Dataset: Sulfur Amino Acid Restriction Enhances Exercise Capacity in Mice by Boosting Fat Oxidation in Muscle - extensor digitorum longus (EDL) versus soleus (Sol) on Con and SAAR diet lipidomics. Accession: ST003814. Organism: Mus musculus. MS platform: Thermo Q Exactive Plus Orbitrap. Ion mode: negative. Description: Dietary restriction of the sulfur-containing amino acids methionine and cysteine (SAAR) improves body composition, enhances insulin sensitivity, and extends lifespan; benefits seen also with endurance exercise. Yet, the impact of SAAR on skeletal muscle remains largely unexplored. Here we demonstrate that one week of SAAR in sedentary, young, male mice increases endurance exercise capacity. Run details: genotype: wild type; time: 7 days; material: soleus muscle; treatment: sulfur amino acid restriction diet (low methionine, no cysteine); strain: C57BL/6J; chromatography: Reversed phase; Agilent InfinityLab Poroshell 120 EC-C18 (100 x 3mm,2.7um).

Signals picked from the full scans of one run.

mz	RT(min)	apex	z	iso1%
812.544	13.34	7.5e5	1	48
493.263	13.34	6.5e5	1	36
519.348	13.34	3.6e5	1	50
892.606	13.34	2.8e5	1	58
670.573	13.34	2.7e5	-	-
643.556	13.34	2.5e5	1	51
609.438	13.34	2.3e5	-	-
751.535	13.34	1.5e5	-	-
900.573	13.34	1.3e5	-	-
792.515	13.34	1.3e5	-	-
547.509	13.37	4.1e5	1	57
842.496	13.37	4.0e5	1	45
920.561	13.37	3.8e5	1	49
611.412	13.37	3.7e5	1	54
924.596	13.37	2.4e5	1	61
531.405	13.37	1.9e5	-	-
932.562	13.37	1.8e5	-	-
619.567	13.39	1.1e6	1	41
968.578	13.39	7.9e5	1	60
667.600	13.39	5.7e5	1	44
612.521	13.39	1.3e5	-	-
787.593	13.41	1.0e6	1	48
749.534	13.41	7.1e5	1	53
521.494	13.41	3.8e5	1	37
801.636	13.41	1.9e5	-	-
562.255	13.41	1.3e5	-	-
946.535	13.41	1.3e5	-	-
874.561	13.43	8.7e5	1	54
826.561	13.43	6.4e5	1	50
858.564	13.43	5.6e5	-	-
891.549	13.43	4.1e5	1	52
535.437	13.43	3.6e5	-	-
775.620	13.43	2.9e5	1	71
787.657	13.43	2.3e5	1	70
721.643	13.43	2.0e5	1	59
793.626	13.43	1.9e5	-	-
223.028	13.43	1.9e5	-	-
745.609	13.46	7.0e5	-	-
813.597	13.46	5.7e5	-	-
762.633	13.46	4.6e5	-	-
